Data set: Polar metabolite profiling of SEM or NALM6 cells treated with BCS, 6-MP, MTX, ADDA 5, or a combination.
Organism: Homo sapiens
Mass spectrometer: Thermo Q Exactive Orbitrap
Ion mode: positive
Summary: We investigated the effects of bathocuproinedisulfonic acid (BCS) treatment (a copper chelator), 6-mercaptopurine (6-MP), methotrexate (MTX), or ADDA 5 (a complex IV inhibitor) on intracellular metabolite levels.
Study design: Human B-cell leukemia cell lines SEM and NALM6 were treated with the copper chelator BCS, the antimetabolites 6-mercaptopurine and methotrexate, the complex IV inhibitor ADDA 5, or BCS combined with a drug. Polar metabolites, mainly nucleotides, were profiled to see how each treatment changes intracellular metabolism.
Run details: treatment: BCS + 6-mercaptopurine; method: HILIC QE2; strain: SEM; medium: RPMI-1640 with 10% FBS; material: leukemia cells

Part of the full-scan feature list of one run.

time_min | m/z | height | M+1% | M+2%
17.91 | 171.149 | 2.2e6 | - | -
18.72 | 380.899 | 2.2e6 | - | -
18.74 | 128.958 | 3.9e6 | - | -
18.77 | 822.793 | 2.9e6 | 16 | -
18.79 | 128.953 | 4.8e8 | 1 | 1
18.79 | 486.838 | 2.5e7 | 5 | 3
18.79 | 508.846 | 8.2e6 | 7 | 4
18.79 | 208.938 | 7.1e6 | - | -
18.79 | 592.828 | 6.6e6 | 8 | 3
18.79 | 314.902 | 6.5e6 | - | -
18.79 | 420.866 | 3.4e6 | 6 | -
18.79 | 354.895 | 2.6e6 | - | -
18.79 | 358.892 | 2.0e6 | - | -
18.79 | 499.828 | 1.6e6 | - | -
18.79 | 665.819 | 1.6e6 | 14 | -
18.82 | 274.910 | 1.5e8 | 2 | 2
18.82 | 234.917 | 1.4e8 | 2 | -
18.82 | 340.881 | 9.5e7 | 4 | 2
18.82 | 380.874 | 6.1e7 | - | -
18.82 | 446.846 | 4.5e7 | 5 | 3
18.82 | 424.864 | 1.2e7 | 6 | 3
18.82 | 658.773 | 8.3e6 | 8 | 5
18.82 | 530.829 | 7.0e6 | - | -
18.82 | 486.864 | 5.5e6 | 9 | 5
18.82 | 698.764 | 2.9e6 | 20 | 12
18.82 | 990.757 | 1.7e6 | 23 | -
18.82 | 826.738 | 1.6e6 | 14 | -
18.82 | 742.756 | 1.6e6 | - | -
18.84 | 552.811 | 2.1e7 | 7 | 4
18.84 | 402.882 | 1.1e7 | 6 | -
18.84 | 570.846 | 6.5e6 | 9 | 4
18.84 | 676.809 | 5.5e6 | - | -
18.84 | 654.828 | 5.4e6 | 12 | -
18.84 | 464.882 | 3.9e6 | - | -
18.84 | 632.846 | 3.6e6 | - | -
18.84 | 252.928 | 3.6e6 | - | -
18.84 | 738.810 | 3.5e6 | 14 | -
18.84 | 782.773 | 3.2e6 | 10 | -
18.84 | 720.773 | 3.0e6 | 8 | -
18.84 | 128.957 | 3.0e6 | - | -
18.84 | 764.736 | 3.0e6 | 13 | 8
18.84 | 884.792 | 2.3e6 | - | -
18.84 | 800.810 | 2.1e6 | 16 | -
18.84 | 466.841 | 1.7e6 | - | -
18.86 | 168.946 | 3.8e7 | - | -
18.86 | 318.899 | 1.2e7 | 5 | -
18.86 | 592.802 | 8.9e6 | - | -
18.86 | 636.792 | 6.2e6 | - | -
18.86 | 296.917 | 6.2e6 | 4 | 3
18.86 | 614.809 | 5.8e6 | 8 | 4
18.86 | 698.791 | 4.4e6 | - | -
18.86 | 906.775 | 3.3e6 | 15 | -
18.86 | 716.828 | 3.0e6 | 14 | 8
18.86 | 548.865 | 2.7e6 | 10 | -
18.86 | 760.791 | 2.2e6 | 20 | -
18.86 | 928.757 | 2.2e6 | 13 | -
18.86 | 968.775 | 1.9e6 | 16 | -
18.86 | 844.773 | 1.8e6 | - | -
18.86 | 581.837 | 1.7e6 | - | -
18.86 | 526.883 | 1.5e6 | 16 | -
18.86 | 541.819 | 1.5e6 | - | -
18.86 | 128.947 | 1.5e6 | - | -
18.89 | 381.877 | 2.3e6 | - | -
18.89 | 804.758 | 2.1e6 | 11 | -
18.89 | 236.922 | 2.1e6 | - | -
19.01 | 128.949 | 2.9e6 | - | -
19.28 | 171.149 | 2.5e6 | - | -
19.35 | 290.884 | 2.3e6 | 3 | 6
19.38 | 250.891 | 2.6e6 | 3 | 7
19.40 | 144.927 | 1.4e7 | 1 | 6
19.46 | 266.865 | 1.8e6 | 3 | 14
19.56 | 160.901 | 1.4e7 | 1 | 15
19.58 | 178.873 | 2.2e6 | - | -
19.63 | 94.930 | 3.7e6 | - | -
19.68 | 176.875 | 1.1e7 | 1 | 1
